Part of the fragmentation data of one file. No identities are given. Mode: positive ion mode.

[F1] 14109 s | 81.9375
data <- data.frame(mz = c(53.0377, 65.0395, 67.0145),
  relInt = c(0.792, 1.000, 0.105))

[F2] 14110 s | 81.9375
data <- data.frame(mz = c(53.0363, 67.0401, 80.0485, 80.0882, 81.9363),
  relInt = c(0.132, 0.366, 1.000, 0.047, 0.805))

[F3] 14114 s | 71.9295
data <- data.frame(mz = c(42.0345, 42.0445, 42.6756, 43.0548, 44.0508, 44.2598, 53.0382, 55.0542, 55.9339, 55.9578, 56.0490, 57.0572, 70.0634, 71.9287),
  relInt = c(0.271, 0.117, 0.056, 0.113, 1.000, 0.040, 0.156, 0.282, 0.095, 0.195, 0.078, 0.415, 0.040, 0.128))

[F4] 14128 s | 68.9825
data <- data.frame(mz = c(41.0219, 42.0344),
  relInt = c(0.210, 1.000))

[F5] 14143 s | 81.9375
data <- data.frame(mz = c(40.9867, 55.0537, 67.0413, 79.9430),
  relInt = c(0.805, 1.000, 0.648, 0.493))

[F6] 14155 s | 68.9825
data <- data.frame(mz = c(41.0391, 42.0332, 55.9347),
  relInt = c(1.000, 0.865, 0.911))

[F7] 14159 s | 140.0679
data <- data.frame(mz = c(51.9398, 54.9471, 60.9849, 67.9349, 81.0562, 83.9291, 94.0265, 94.0636, 96.0801, 98.9351, 113.0589, 121.9547, 140.0669),
  relInt = c(0.195, 0.698, 0.031, 0.054, 0.296, 1.000, 0.043, 0.034, 0.334, 0.064, 0.096, 0.170, 0.148))

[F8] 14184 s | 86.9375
data <- data.frame(mz = c(53.9394, 56.9419, 56.9660, 57.9311, 69.9339, 70.0286, 70.9408),
  relInt = c(0.411, 0.132, 0.372, 0.418, 0.842, 0.199, 1.000))

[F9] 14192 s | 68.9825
data <- data.frame(mz = c(40.9885, 41.0126, 41.0384, 42.0341, 42.1867, 42.3683, 55.9341),
  relInt = c(1.000, 0.054, 0.309, 0.864, 0.051, 0.107, 0.205))

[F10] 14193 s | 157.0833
data <- data.frame(mz = c(52.9481, 53.9455, 56.9420, 68.9422, 69.9336, 72.9375, 83.9306, 86.0571, 96.9363, 110.9772, 112.8965, 113.0286, 116.9751, 138.9491),
  relInt = c(0.369, 0.131, 1.000, 0.453, 0.367, 0.750, 0.652, 0.365, 0.877, 0.237, 0.390, 0.383, 0.337, 0.479))

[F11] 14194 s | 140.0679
data <- data.frame(mz = c(54.9461, 57.9351, 60.9854, 65.9401, 79.9421, 80.9469, 81.0533, 83.9299, 95.9720, 96.0779, 98.9377, 121.9548, 122.9473, 140.0662),
  relInt = c(0.350, 0.179, 0.107, 0.181, 0.187, 0.083, 0.203, 1.000, 0.190, 0.666, 0.071, 0.282, 0.254, 0.083))

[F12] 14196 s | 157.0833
data <- data.frame(mz = c(51.9396, 52.9483, 53.9385, 56.9429, 70.9409, 72.9362, 77.0392, 83.0501, 84.9633, 96.9382, 120.9503, 138.9559),
  relInt = c(0.057, 1.000, 0.338, 0.322, 0.204, 0.140, 0.089, 0.051, 0.076, 0.081, 0.222, 0.412))

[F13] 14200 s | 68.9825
data <- data.frame(mz = c(41.0394, 41.1649, 41.3147, 42.0342),
  relInt = c(0.406, 0.122, 0.122, 1.000))

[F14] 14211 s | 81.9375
data <- data.frame(mz = c(49.9884, 55.0544, 67.0411, 67.0715, 71.9300),
  relInt = c(0.328, 1.000, 0.923, 0.035, 0.700))

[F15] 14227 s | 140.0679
data <- data.frame(mz = c(51.9404, 54.9473, 57.9347, 67.9363, 70.0667, 70.9406, 81.0549, 83.9298, 94.9431, 95.9759, 96.0791, 121.9525, 122.9474, 140.0673),
  relInt = c(0.283, 1.000, 0.143, 0.078, 0.061, 0.069, 0.095, 0.294, 0.119, 0.109, 0.615, 0.077, 0.096, 0.143))

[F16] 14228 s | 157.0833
data <- data.frame(mz = c(51.9405, 52.0783, 52.9479, 55.0551, 69.9340, 70.0218, 72.9362, 83.9298, 92.9641, 96.9369, 100.0194, 110.9584, 138.9517, 139.0008),
  relInt = c(0.162, 0.051, 0.088, 0.268, 0.469, 0.301, 0.231, 0.485, 0.236, 0.652, 0.210, 0.103, 1.000, 0.035))

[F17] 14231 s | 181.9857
data <- data.frame(mz = c(80.9440, 93.0682, 120.9518, 122.9487, 125.0522, 131.9054, 138.9524, 140.9594, 141.0046),
  relInt = c(0.116, 0.181, 0.133, 1.000, 0.049, 0.046, 0.040, 0.972, 0.030))

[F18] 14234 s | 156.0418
data <- data.frame(mz = c(52.9389, 53.0045, 56.9685, 67.9334, 68.9340, 86.9457, 96.0605, 96.9350, 111.9822, 112.0525, 112.9083, 123.8923, 128.0563, 128.0922),
  relInt = c(0.272, 0.359, 0.085, 0.497, 0.438, 0.789, 0.196, 0.098, 0.643, 0.385, 0.823, 0.054, 1.000, 0.084))

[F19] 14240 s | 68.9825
data <- data.frame(mz = c(41.0377, 42.0342, 56.9651),
  relInt = c(0.771, 1.000, 0.245))

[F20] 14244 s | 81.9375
data <- data.frame(mz = c(40.9708, 40.9889, 53.0390, 67.0462, 79.0525, 80.0594),
  relInt = c(0.973, 0.262, 1.000, 0.270, 0.408, 0.448))

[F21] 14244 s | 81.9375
data <- data.frame(mz = c(41.0389, 67.0410),
  relInt = c(1.000, 0.686))

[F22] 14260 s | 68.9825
data <- data.frame(mz = c(40.4946, 42.0333),
  relInt = c(1.000, 0.305))

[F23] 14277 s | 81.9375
data <- data.frame(mz = c(40.9874, 54.0349, 79.9411),
  relInt = c(0.696, 1.000, 0.675))

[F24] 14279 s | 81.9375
data <- data.frame(mz = c(41.0380, 49.9867, 80.0563),
  relInt = c(0.579, 0.494, 1.000))

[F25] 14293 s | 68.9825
data <- data.frame(mz = c(41.0399, 41.0617, 65.9655, 68.9846),
  relInt = c(1.000, 0.036, 0.350, 0.149))

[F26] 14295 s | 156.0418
data <- data.frame(mz = c(51.9415, 51.9663, 52.9409, 56.9403, 68.9358, 70.9563, 86.0977, 110.9634, 112.9162, 114.9473, 141.0707),
  relInt = c(1.000, 0.041, 0.324, 0.199, 0.069, 0.285, 0.243, 0.570, 0.228, 0.220, 0.149))

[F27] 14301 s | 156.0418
data <- data.frame(mz = c(52.9467, 59.0483, 72.9362, 83.9271, 96.0435, 114.9481, 114.9804, 117.0605, 123.8909, 139.9329),
  relInt = c(0.627, 0.852, 0.084, 0.188, 0.473, 1.000, 0.071, 0.231, 0.241, 0.089))

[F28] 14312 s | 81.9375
data <- data.frame(mz = c(42.0423, 67.0400, 67.9487),
  relInt = c(1.000, 0.333, 0.589))

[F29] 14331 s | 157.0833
data <- data.frame(mz = c(51.9402, 52.9477, 56.9647, 67.9344, 68.9818, 70.0288, 81.9351, 83.9288, 112.8959, 138.9512, 141.0676),
  relInt = c(0.161, 1.000, 0.056, 0.163, 0.097, 0.444, 0.052, 0.499, 0.126, 0.796, 0.249))

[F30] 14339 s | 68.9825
data <- data.frame(mz = c(42.0336, 42.0539, 57.9493),
  relInt = c(1.000, 0.047, 0.032))

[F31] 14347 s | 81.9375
data <- data.frame(mz = c(49.9458, 54.0324, 65.0367, 67.0392),
  relInt = c(0.970, 1.000, 0.203, 0.207))

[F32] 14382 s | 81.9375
data <- data.frame(mz = c(41.0394, 41.0693, 53.0387),
  relInt = c(1.000, 0.041, 0.743))

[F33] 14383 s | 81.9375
data <- data.frame(mz = c(40.9891, 55.0557, 65.0366, 79.9423),
  relInt = c(0.626, 0.746, 0.244, 1.000))

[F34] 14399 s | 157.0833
data <- data.frame(mz = c(51.9409, 52.9471, 56.9642, 63.0012, 67.9330, 69.0689, 69.9338, 72.9371, 75.0531, 83.9308, 92.9652, 96.9380, 112.9323, 138.9623),
  relInt = c(0.223, 0.600, 0.200, 0.190, 0.375, 0.386, 0.268, 1.000, 0.385, 0.457, 0.541, 0.542, 0.262, 0.391))

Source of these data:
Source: Homo sapiens
Acquired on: 6545 Q-TOF LC/MS
Dataset: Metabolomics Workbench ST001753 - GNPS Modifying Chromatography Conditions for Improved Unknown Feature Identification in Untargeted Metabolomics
